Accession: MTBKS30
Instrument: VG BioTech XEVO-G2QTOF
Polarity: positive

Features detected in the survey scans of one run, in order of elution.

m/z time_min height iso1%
739.156 0.95 6.6e2 38
426.166 0.95 5.3e2 -
99.044 0.95 4.4e2 -
347.139 0.95 3.9e2 -
175.024 0.95 3.4e2 -
613.150 0.95 3.4e2 -
294.005 0.95 8.0e2 -
739.148 0.95 6.6e2 -
411.162 0.95 5.3e2 -
410.017 0.95 8.5e2 -
147.065 0.95 7.2e2 -
572.071 0.95 4.7e2 -
495.069 0.95 4.5e2 -
176.103 0.95 4.3e2 -
409.145 0.95 4.2e2 -
157.016 0.95 4.1e2 -
172.098 0.95 3.8e2 -
576.101 0.95 8.4e2 58
723.198 0.95 7.6e2 -
69.034 0.95 7.1e2 -
163.059 0.95 5.6e2 -
424.141 0.95 4.6e2 -
129.109 0.95 4.4e2 -
659.128 0.95 3.9e2 43
738.149 0.95 8.5e2 -
265.111 0.95 7.1e2 -
70.066 0.95 6.5e2 -
144.101 0.95 4.3e2 -
776.118 0.95 4.3e2 -
497.077 0.95 4.1e2 -
112.048 0.95 3.5e2 -
233.984 0.96 5.2e2 -
337.088 0.96 5.2e2 -
280.103 0.96 4.0e2 -
613.162 0.96 7.2e2 -
576.093 0.96 6.6e2 -
263.091 0.96 6.4e2 -
525.194 0.96 6.0e2 -
134.045 0.96 5.4e2 -
131.034 0.96 3.6e2 -
162.076 0.96 3.4e2 -
261.036 0.96 9.1e2 -
147.070 0.96 8.2e2 -
97.029 0.96 7.9e2 -
163.061 0.96 5.8e2 -
486.027 0.96 3.9e2 -
324.016 0.96 3.6e2 -
307.080 0.96 9.2e2 -
368.004 0.96 7.3e2 -
158.115 0.96 4.4e2 -
124.038 0.96 4.3e2 -
175.021 0.96 3.9e2 -
114.056 0.96 3.6e2 -
229.154 0.96 3.5e2 -
129.020 0.96 7.8e2 -
558.085 0.96 5.5e2 -
347.139 0.96 5.4e2 -
664.124 0.96 4.9e2 -
306.008 0.96 4.8e2 -
613.149 0.96 4.3e2 -
397.033 0.96 4.0e2 -
230.994 0.96 4.0e2 -
363.971 0.97 5.4e2 -
495.070 0.97 5.3e2 -
351.070 0.97 4.9e2 -
159.074 0.97 4.4e2 -
497.088 0.97 4.4e2 -
203.053 0.97 3.7e2 -
174.077 0.97 7.9e2 -
347.145 0.97 4.8e2 -
231.096 0.97 3.7e2 -
490.183 0.97 4.8e2 -
97.030 0.97 4.6e2 -
130.087 0.97 4.4e2 -
397.040 0.97 4.2e2 -
160.109 0.97 4.0e2 -
172.062 0.97 3.5e2 -
664.110 0.97 4.7e2 40
172.059 0.98 4.4e2 -
384.076 0.98 3.8e2 -
186.995 0.98 3.4e2 -
147.077 0.98 6.8e2 -
226.069 0.98 6.4e2 -
396.030 0.98 9.4e2 -
277.032 0.98 7.0e2 -
324.013 0.98 3.8e2 -
72.081 0.98 9.3e2 -
193.068 0.98 4.7e2 -
613.155 0.98 3.4e2 -
256.133 0.98 4.2e2 -
202.947 0.99 4.2e2 -
226.072 0.99 6.0e2 -
405.010 0.99 3.9e2 -
277.939 0.99 6.7e2 -
410.010 0.99 4.3e2 -
162.022 0.99 8.8e2 -
410.018 0.99 3.8e2 -
335.078 0.99 5.3e2 -
303.071 0.99 4.7e2 -
106.050 0.99 3.5e2 -
